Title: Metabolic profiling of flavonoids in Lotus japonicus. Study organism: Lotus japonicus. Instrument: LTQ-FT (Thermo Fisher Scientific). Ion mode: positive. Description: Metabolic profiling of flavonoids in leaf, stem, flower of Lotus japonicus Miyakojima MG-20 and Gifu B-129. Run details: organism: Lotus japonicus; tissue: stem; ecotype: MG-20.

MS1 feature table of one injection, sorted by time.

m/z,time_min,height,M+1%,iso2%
433.1216,34.58,1.5e4,20,-
850.2942,34.58,1.3e4,46,-
514.0796,34.60,2.0e4,26,61
732.3067,34.60,1.7e4,35,-
1019.4113,34.60,1.0e4,38,-
304.6405,34.61,9.0e3,-,-
763.2047,34.63,9.0e3,-,-
370.6121,34.63,9.0e3,-,-
547.2383,34.65,1.1e4,21,-
271.1878,34.68,2.5e4,-,-
933.2649,34.71,2.6e4,47,17
309.9975,34.73,1.5e4,-,-
673.0740,34.76,1.3e4,26,-
1191.2156,34.76,8.8e3,61,55
282.5755,34.78,3.2e4,46,-
584.1283,34.78,1.5e4,48,-
577.0793,34.78,1.5e4,25,60
596.1115,34.78,1.0e4,49,-
866.2014,34.78,8.2e3,92,-
814.2755,34.80,1.5e4,42,-
880.3052,34.80,8.3e3,40,-
1173.4286,34.81,7.9e3,66,-
308.0005,34.85,1.6e4,-,-
595.1654,34.86,2.5e4,32,-
446.1655,34.86,1.7e4,19,-
451.1208,34.86,9.3e3,-,-
576.2284,34.88,1.4e4,-,-
896.2000,34.88,1.1e4,-,-
903.2543,34.88,9.8e3,56,-
581.1839,34.88,7.7e3,-,-
964.2899,34.90,8.5e3,-,-
791.1730,34.91,8.5e3,36,53
705.2361,34.93,2.8e4,31,-
473.2015,34.93,1.2e4,-,-
235.1803,34.95,2.5e4,15,-
309.9975,34.95,1.7e4,-,-
779.2362,34.96,2.2e4,43,-
308.0004,34.96,1.7e4,-,-
784.2651,34.96,1.3e4,39,-
492.2438,34.99,2.3e4,30,-
681.1658,34.99,1.5e4,-,-
571.2359,34.99,1.5e4,43,-
308.0005,35.01,1.6e4,-,-
835.1842,35.01,1.5e4,34,-
575.2331,35.01,1.5e4,31,-
611.1624,35.01,1.3e4,36,55
393.1518,35.01,1.1e4,26,-
497.1991,35.01,1.1e4,-,-
457.2066,35.01,8.3e3,-,-
249.2059,35.03,2.0e4,-,-
805.2949,35.03,1.5e4,26,-
1129.3381,35.03,9.3e3,79,-
823.1948,35.04,1.6e4,36,-
1116.3292,35.04,1.5e4,57,28
304.6406,35.04,8.2e3,-,-
807.2219,35.04,7.8e3,-,-
769.2538,35.06,1.1e4,42,-
539.2334,35.06,8.5e3,-,-
521.2226,35.08,2.5e4,21,-
809.2467,35.08,2.1e4,43,-
561.2151,35.08,1.4e4,31,-
601.1465,35.08,1.1e4,-,-
849.1782,35.08,8.8e3,-,-
542.2077,35.08,8.3e3,-,-
556.2597,35.09,2.6e4,-,-
526.2182,35.11,1.8e4,29,-
249.2058,35.16,2.1e4,19,-
1019.2654,35.16,1.8e4,59,21
370.6123,35.18,1.2e4,27,-
433.1128,35.18,1.1e4,-,-
763.2052,35.20,3.0e4,34,-
934.2795,35.20,2.2e4,58,15
835.2263,35.21,1.7e4,36,-
271.1878,35.26,2.3e4,-,-
297.0966,35.26,8.6e3,-,-
1025.3089,35.28,1.1e4,51,-
605.2227,35.30,7.8e3,-,-
805.2155,35.33,1.9e4,37,-
309.9975,35.35,1.8e4,-,-
845.1468,35.35,7.8e3,-,-
1129.3370,35.36,1.0e4,60,-
744.2699,35.36,9.0e3,-,-
565.1549,35.38,1.3e4,-,-
934.2789,35.40,2.0e4,-,-
249.2058,35.40,1.9e4,-,-
350.1444,35.40,1.0e4,21,-
683.2919,35.41,2.3e4,33,-
482.1864,35.41,8.6e3,-,-
379.0384,35.41,7.5e3,-,-
235.1803,35.45,2.2e4,-,-
585.2284,35.45,8.4e3,32,-
947.3167,35.45,7.3e3,53,-
321.1444,35.46,8.6e3,-,-
625.1759,35.48,1.7e4,28,-
624.2859,35.48,1.4e4,-,-
621.1787,35.53,8.2e3,30,-
829.3498,35.55,2.7e4,42,-
617.2202,35.56,1.1e4,35,-
612.2649,35.58,1.3e4,-,-
577.2276,35.58,8.5e3,-,-
309.9974,35.60,1.5e4,-,-
609.2672,35.61,1.4e4,-,-
514.2184,35.61,7.4e3,-,-
376.0380,35.63,3.2e4,-,-
503.1821,35.63,1.6e4,28,-
540.9466,35.63,1.1e4,-,-
1063.3766,35.63,9.4e3,58,-
631.1174,35.63,8.0e3,-,-
251.5956,35.63,7.9e3,29,-
629.1206,35.65,1.3e4,-,-
610.2127,35.65,8.8e3,-,-
249.2058,35.66,2.1e4,17,-
1383.3051,35.66,2.0e4,59,28
735.0850,35.66,1.7e4,33,-
227.0570,35.66,1.7e4,35,-
1223.3410,35.66,1.1e4,57,-
915.3497,35.68,3.0e4,44,-
308.0005,35.68,1.8e4,-,-
747.0745,35.68,1.3e4,44,-
227.0544,35.68,1.2e4,43,-
341.0819,35.68,1.1e4,41,-
700.1389,35.68,1.1e4,71,-
1423.2364,35.68,8.8e3,68,52
433.1126,35.68,8.5e3,-,-
1361.3239,35.68,7.3e3,90,-
309.9976,35.70,1.8e4,23,-
510.1792,35.70,1.6e4,22,-
227.0558,35.70,1.5e4,41,-
595.1656,35.70,1.4e4,-,-
605.1862,35.70,1.0e4,41,-
671.2376,35.70,8.5e3,-,-
271.1878,35.71,2.6e4,-,-
249.2057,35.71,2.0e4,17,-
640.2232,35.71,1.9e4,29,-
645.1787,35.71,8.4e3,-,-
526.2181,35.73,1.6e4,37,-
487.2149,35.73,8.6e3,-,-
675.1891,35.73,7.8e3,30,-
670.2339,35.74,1.9e4,-,-
379.0999,35.74,1.3e4,-,-
624.2859,35.74,1.0e4,35,-
635.1966,35.74,9.4e3,-,-
460.0580,35.76,1.3e4,21,62
235.1803,35.78,2.0e4,-,-
590.1841,35.78,1.2e4,-,-
585.2288,35.79,2.2e4,28,-
825.2802,35.79,8.2e3,39,-
943.3223,35.81,8.4e3,69,-
893.2409,35.83,7.6e3,46,58
684.2495,35.84,1.3e4,45,-
683.2919,35.84,1.1e4,-,-
594.1815,35.84,9.7e3,25,-
304.6405,35.84,8.5e3,43,-
246.1217,35.86,1.8e4,23,-
966.4528,35.86,1.5e4,43,-
519.1812,35.86,7.7e3,-,-
1003.3453,35.87,2.5e4,51,20
457.1994,35.87,1.8e4,-,-
582.1529,35.87,1.8e4,36,-
987.3730,35.87,1.3e4,53,-
494.1908,35.87,1.0e4,53,-
228.6035,35.87,7.9e3,31,-
513.1639,35.87,7.3e3,-,-
611.2331,35.89,1.6e4,-,-
611.1895,35.89,1.6e4,-,-
570.1632,35.89,1.6e4,22,-
804.2677,35.89,1.4e4,49,-
439.1962,35.89,1.3e4,-,-
760.3018,35.91,2.0e4,33,-
619.1837,35.91,1.4e4,26,52
832.2862,35.91,1.3e4,-,-
765.2571,35.91,1.2e4,38,-
815.9907,35.91,8.7e3,-,-
321.1075,35.92,3.2e4,-,-
764.2756,35.92,1.8e4,37,-
246.1236,35.92,1.2e4,-,-
1047.4024,35.92,1.0e4,-,-
271.1878,35.94,2.6e4,-,-
249.2058,35.94,2.2e4,-,-
857.2311,35.94,1.6e4,-,-
561.8393,35.94,1.2e4,-,-
859.2269,35.94,1.0e4,48,54
795.3175,35.94,8.8e3,40,-
573.1940,35.96,1.7e4,34,-
817.2993,35.96,1.6e4,44,-
533.2016,35.97,2.8e4,31,-
343.0899,35.99,9.8e3,-,-
308.1154,35.99,8.6e3,-,-
615.2392,36.02,1.6e4,50,-
413.6306,36.02,7.7e3,-,-
849.2413,36.04,2.6e4,40,-
620.1945,36.04,1.1e4,34,-
857.2699,36.06,2.0e4,-,-
308.1162,36.06,1.4e4,-,-
249.2058,36.09,2.3e4,-,-
235.1803,36.09,2.2e4,19,-
309.9976,36.11,1.6e4,-,-
858.2735,36.11,9.0e3,31,-
733.1584,36.11,7.8e3,-,-
741.1865,36.12,2.0e4,43,-
1127.3334,36.14,1.3e4,48,-
796.2899,36.14,7.7e3,-,-
271.1877,36.17,2.6e4,-,-
635.2330,36.17,1.6e4,29,-
765.2206,36.17,1.5e4,30,-
594.1814,36.17,1.2e4,-,-
651.2656,36.17,9.4e3,33,-
973.3322,36.17,9.0e3,48,-
670.2698,36.17,7.8e3,-,-
252.0864,36.19,7.5e3,-,-
309.9976,36.21,1.8e4,-,-
672.2495,36.21,8.3e3,-,-
271.1877,36.22,2.3e4,19,-
380.0321,36.22,1.2e4,-,-
252.0865,36.24,1.2e4,-,-
677.2047,36.24,8.7e3,-,-
544.2960,36.25,1.4e4,28,-
625.1955,36.25,1.0e4,-,-
584.1971,36.25,9.1e3,-,-
683.2918,36.25,7.9e3,51,-
549.2514,36.25,7.7e3,-,-
758.2862,36.27,1.7e4,45,-
589.1550,36.29,1.2e4,36,-
629.1474,36.30,1.4e4,38,-
788.2098,36.30,1.1e4,-,-
763.2415,36.30,8.0e3,66,31
627.3220,36.32,1.2e4,-,-
308.0005,36.34,1.6e4,-,-
537.1307,36.35,3.0e4,29,49
540.6121,36.35,1.1e4,-,-
439.1963,36.35,8.3e3,27,-
271.1879,36.37,2.7e4,19,-
235.1803,36.37,2.2e4,-,-
966.4528,36.37,2.2e4,45,14
304.6406,36.37,9.8e3,32,-
248.5991,36.37,8.2e3,31,-
731.2961,36.37,7.6e3,78,-
1003.3455,36.39,2.0e4,46,23
246.1230,36.39,1.9e4,24,-
681.2764,36.39,1.5e4,41,-
1015.3368,36.39,1.1e4,61,-
800.3177,36.39,1.0e4,-,-
855.2360,36.39,8.0e3,-,-
578.1573,36.40,2.0e4,41,56
497.1905,36.40,1.9e4,19,-
529.1366,36.40,1.9e4,26,-
541.1264,36.40,1.2e4,35,-
248.6002,36.40,8.4e3,31,-
475.2096,36.40,8.0e3,-,-
513.1728,36.40,7.4e3,-,-
246.1220,36.42,1.8e4,25,-
249.2059,36.43,2.0e4,-,-
308.0004,36.43,1.8e4,-,-
833.2201,36.43,1.6e4,-,-
863.2303,36.43,1.4e4,48,54
246.1197,36.43,9.3e3,-,-
817.9879,36.43,8.3e3,-,-
360.6173,36.43,8.0e3,30,-
761.2261,36.45,2.7e4,43,-
589.1914,36.45,1.7e4,32,-
518.2132,36.45,1.2e4,-,-
327.1073,36.45,1.1e4,-,-
825.2253,36.45,9.5e3,67,-
1041.2472,36.45,9.1e3,57,-
684.2493,36.49,1.2e4,29,-
726.2598,36.49,9.7e3,47,-
249.2058,36.50,2.2e4,-,-
271.1877,36.52,2.5e4,-,-
405.2079,36.52,7.6e3,-,-
804.2914,36.53,1.3e4,38,-
400.0368,36.53,1.0e4,35,-
809.2462,36.53,7.9e3,44,-
699.2869,36.58,9.4e3,-,-
297.0968,36.60,1.1e4,-,-
512.2337,36.60,9.9e3,-,-
1204.4428,36.60,7.6e3,58,-
517.1889,36.62,7.5e3,-,-
477.1964,36.62,7.3e3,-,-
271.1877,36.64,2.8e4,-,-
235.1803,36.64,2.3e4,-,-
1128.3730,36.65,2.3e4,61,-
433.1039,36.68,1.2e4,-,-
897.2412,36.68,7.5e3,-,-
271.1879,36.70,3.0e4,-,-
579.0767,36.70,1.7e4,39,78
725.1341,36.72,3.0e4,48,64
715.1431,36.72,2.6e4,-,-
1073.1893,36.72,2.3e4,-,-
1224.2474,36.72,1.6e4,-,-
724.1412,36.72,1.5e4,-,-
889.1764,36.72,8.7e3,-,-
578.0829,36.72,8.3e3,-,-
674.1304,36.73,2.8e4,-,-
1075.1856,36.73,1.4e4,68,68
1219.1943,36.73,8.4e3,-,-
674.1155,36.73,8.3e3,-,-
1035.2337,36.73,7.9e3,-,-
235.1804,36.75,2.3e4,-,-
589.6595,36.75,1.7e4,58,-
435.1206,36.75,1.1e4,-,-
1178.3137,36.75,9.3e3,-,-
589.6490,36.75,9.1e3,-,-
1466.3923,36.76,2.4e4,-,-
249.2059,36.76,2.4e4,-,-
1325.3740,36.76,8.8e3,-,-
665.2076,36.76,7.9e3,-,-
887.1982,36.76,7.4e3,59,-
812.9907,36.78,2.3e4,-,-
362.6148,36.78,2.0e4,38,-
290.5877,36.78,1.7e4,-,-
1213.2582,36.78,1.0e4,-,-
1303.3919,36.78,8.3e3,-,-
1365.3056,36.78,7.5e3,-,-
287.0548,36.79,2.0e4,-,-
216.5547,36.79,1.7e4,29,-
1017.3439,36.79,1.6e4,-,-
480.9840,36.79,1.5e4,-,-
478.9865,36.79,1.5e4,-,-
1182.3219,36.79,1.4e4,-,-
747.2106,36.79,9.6e3,-,-
300.5770,36.79,7.5e3,-,-
1163.4034,36.79,7.4e3,-,-
216.5559,36.81,2.9e4,17,-
818.9818,36.81,2.5e4,41,51
1177.8118,36.81,1.6e4,20,-
1467.3956,36.81,9.1e3,-,-
482.9811,36.81,8.9e3,-,-
290.0931,36.81,7.9e3,-,-
362.6150,36.83,1.5e4,-,-
580.2012,36.83,9.4e3,-,-
579.2061,36.83,9.3e3,-,-
583.1820,36.83,9.0e3,-,-
1326.3731,36.83,8.9e3,-,-
362.6109,36.83,8.8e3,-,-
672.1332,36.84,2.3e4,32,-
1465.3888,36.84,2.1e4,167,-
579.1322,36.84,1.7e4,-,-
675.1342,36.84,1.2e4,-,-
289.5898,36.86,2.7e4,-,-
618.6577,36.86,2.7e4,64,-
309.9977,36.86,1.7e4,-,-
1466.8927,36.86,1.7e4,-,-
676.1278,36.86,1.4e4,-,-
818.3079,36.86,1.3e4,-,-
823.2633,36.86,7.6e3,-,-
1212.2557,36.87,2.3e4,-,-
287.0550,36.87,1.5e4,-,-
619.2022,36.87,1.4e4,-,-
1074.1924,36.87,1.2e4,-,-
687.0896,36.87,1.1e4,-,-
602.1561,36.89,3.2e4,-,-
598.1440,36.89,9.1e3,-,-
716.1469,36.89,7.6e3,-,-
271.1879,36.91,2.9e4,-,-
579.0771,36.91,2.0e4,-,-
569.0853,36.91,1.8e4,-,-
888.7299,36.91,1.3e4,-,-
1369.4003,36.91,1.0e4,84,-
1401.3356,36.91,7.7e3,-,-
589.6504,36.91,7.5e3,-,-
393.1415,36.92,1.1e4,31,-
375.6231,36.92,1.1e4,32,-
1409.3303,36.92,9.5e3,77,97
308.0005,36.94,1.7e4,-,-
751.2241,36.94,1.7e4,42,-
831.1680,36.94,1.5e4,-,-
753.2507,36.95,1.5e4,-,-
823.1740,36.95,8.6e3,-,-
519.2072,36.97,1.2e4,-,-
540.6120,36.99,1.3e4,-,-
949.2605,37.00,8.7e3,-,-
536.2337,37.00,7.7e3,-,-
647.2308,37.02,2.3e4,39,-
801.1573,37.02,1.3e4,40,57
607.2382,37.04,2.9e4,25,-
589.1915,37.04,1.3e4,31,-
360.6177,37.04,9.0e3,36,-
378.1358,37.04,8.6e3,27,-
235.1804,37.05,2.1e4,-,-
642.2754,37.05,1.7e4,42,-
765.2235,37.05,1.1e4,-,-
730.2912,37.09,2.1e4,42,-
876.2760,37.10,8.3e3,44,-
735.2467,37.12,1.2e4,-,-
463.1233,37.12,9.0e3,-,-
405.2075,37.12,7.4e3,-,-
1158.3828,37.14,1.6e4,62,22
800.2600,37.14,1.5e4,45,-
791.2573,37.19,2.3e4,35,-
308.0005,37.19,1.8e4,-,-
831.1889,37.19,1.0e4,40,65
769.2757,37.20,7.9e3,35,-
249.2058,37.22,2.0e4,-,-
639.1915,37.22,1.6e4,27,-
235.1803,37.24,2.4e4,-,-
578.1501,37.25,2.5e4,-,-
564.1875,37.27,7.4e3,55,-
905.1678,37.28,2.3e4,40,49
309.9976,37.28,1.7e4,-,-
897.1734,37.28,1.4e4,51,-
